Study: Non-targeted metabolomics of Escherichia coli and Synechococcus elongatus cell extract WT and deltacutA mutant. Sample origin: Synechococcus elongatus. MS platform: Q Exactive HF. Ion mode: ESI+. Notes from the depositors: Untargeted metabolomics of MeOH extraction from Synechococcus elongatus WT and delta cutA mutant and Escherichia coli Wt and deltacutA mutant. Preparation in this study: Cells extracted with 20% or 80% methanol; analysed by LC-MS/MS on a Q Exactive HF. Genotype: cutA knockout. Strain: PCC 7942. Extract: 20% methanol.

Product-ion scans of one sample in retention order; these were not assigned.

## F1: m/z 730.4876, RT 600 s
62.0019 32
74.0970 999
147.1851 160
183.1621 769
185.1591 147
216.8829 318
303.3148 63
303.3484 44
365.3298 40
420.1336 40
625.5004 46

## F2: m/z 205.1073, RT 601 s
74.0970 35
137.0088 49
153.0031 252
155.0188 250
171.0138 999
194.0296 33
197.0659 225

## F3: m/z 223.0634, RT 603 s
56.9655 264
91.0011 105
91.0576 166
93.0551 105
131.0015 508
149.0121 999
167.0232 210
171.0152 140
197.0662 135
223.0652 179

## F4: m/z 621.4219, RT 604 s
74.0969 999
147.1854 90
183.1621 454
185.1593 121
222.8178 48
223.2602 32
226.2198 37
587.9563 30

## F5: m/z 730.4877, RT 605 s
74.0969 999
147.1855 145
183.1620 709
185.1595 145

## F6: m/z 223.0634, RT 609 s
56.9654 223
69.0341 226
71.0502 121
73.0473 167
81.0704 139
91.0576 220
131.0018 657
149.0117 999
158.8897 118
167.0224 295
205.0741 130
207.0335 167
209.0113 217
223.0648 281

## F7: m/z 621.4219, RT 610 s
74.0969 999
89.0840 36
147.1852 79
183.1622 535
185.1591 106
218.0382 138
303.3093 36

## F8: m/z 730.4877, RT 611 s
74.0970 999
147.1854 152
183.1622 933
185.1590 164
351.8391 50

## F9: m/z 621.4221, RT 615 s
74.0969 999
137.0500 33
147.1859 107
183.1620 548
185.1598 111
218.0209 60
218.0468 129
303.3309 46

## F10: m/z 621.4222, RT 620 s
74.0970 999
147.1859 112
183.1626 536
185.1590 99
206.1650 39
216.7562 131
216.7825 140
303.3289 76

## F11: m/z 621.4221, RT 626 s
74.0970 999
147.1851 116
178.8098 35
183.1622 602
185.1591 154
216.7522 78
216.7785 198
303.3216 77
425.7738 36
529.8777 40

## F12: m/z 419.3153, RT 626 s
57.0705 368
64.9616 61
71.0861 999
74.0972 62
77.9420 74
85.1016 495
149.0233 673
167.8786 64
218.0233 338
303.3270 86
346.1716 65

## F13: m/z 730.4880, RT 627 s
74.0969 983
147.1847 159
183.1621 999
185.1588 176
238.9341 45
292.2243 49
294.2247 54
303.3341 84
418.2319 50

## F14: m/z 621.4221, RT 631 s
74.0969 999
75.0221 39
147.1856 103
148.0309 38
183.1624 573
185.1591 126
249.7896 40
457.4908 43
547.2563 43
559.1888 46

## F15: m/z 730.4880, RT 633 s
74.0970 999
147.1857 148
183.1621 902
183.8361 37
185.1592 120
186.1232 47
248.0050 44
292.2274 58
303.3139 64
303.3466 55
384.7195 40

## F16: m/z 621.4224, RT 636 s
74.0970 999
147.1849 70
183.1622 461
185.1594 118

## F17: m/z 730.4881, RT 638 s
74.0970 999
77.9097 42
147.1854 133
183.1623 991
185.1592 202
217.9019 49
303.3277 124
330.0947 50
401.8208 44
546.5663 44
609.3552 42

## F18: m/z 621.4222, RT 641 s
63.8915 32
74.0970 999
145.8472 39
147.1859 99
151.9710 34
183.1625 539
185.1593 124
197.7837 39
215.1157 43
303.3339 94

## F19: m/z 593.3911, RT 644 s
51.9426 64
64.9239 58
74.0970 999
93.1048 60
147.1852 130
183.1622 580
185.1580 174
217.1322 53
303.3309 60

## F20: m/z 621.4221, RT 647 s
74.0969 999
147.1853 72
183.1621 463
185.1600 124
218.0237 125
357.2359 32

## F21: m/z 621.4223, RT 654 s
74.0970 999
78.9391 34
94.9331 31
147.1854 104
164.1379 35
182.0475 35
183.1621 508
185.1595 102
279.7204 30
293.8049 33
339.0238 30
445.0966 36

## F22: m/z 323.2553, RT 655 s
72.0348 54
88.0277 53
98.9827 51
265.2130 159
275.9519 56
323.2554 999

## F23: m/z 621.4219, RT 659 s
74.0969 999
89.1211 39
147.1853 98
183.1622 520
185.1593 154
423.2928 36

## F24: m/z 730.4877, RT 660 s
74.0969 999
91.0190 43
147.1855 138
172.0148 49
183.1621 895
185.1593 190
374.0229 51
499.7175 55
565.9751 54
607.7436 44
648.7629 45
676.1177 52

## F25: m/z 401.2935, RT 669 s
74.0969 999
86.9587 35
147.1844 41
178.9632 33
183.1626 119
226.7452 36
291.1628 179
303.3198 138
309.1727 411
310.2352 41
327.1844 184

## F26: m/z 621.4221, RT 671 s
51.9202 39
74.0970 999
93.8689 32
100.8927 33
121.1500 31
141.9158 40
147.1851 118
183.1623 609
185.1592 138
216.8965 233
303.3312 65
358.6698 35

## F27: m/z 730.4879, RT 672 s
74.0970 999
112.8707 45
147.1855 105
183.1623 878
185.1595 183
191.1504 49
232.0138 46
234.1295 50
234.2700 52
499.2944 51

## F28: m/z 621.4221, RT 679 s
58.9570 36
74.0969 999
89.8931 39
147.1857 68
176.9522 41
183.1622 485
185.1589 138
256.2309 39
286.8738 43
303.3394 80

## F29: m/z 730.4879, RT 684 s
74.0970 999
147.1854 158
156.9302 46
182.8590 55
183.1624 772
185.1596 159
369.9072 58

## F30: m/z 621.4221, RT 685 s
74.0970 999
147.1853 106
183.1622 567
185.1588 136
222.2678 57
442.6881 35
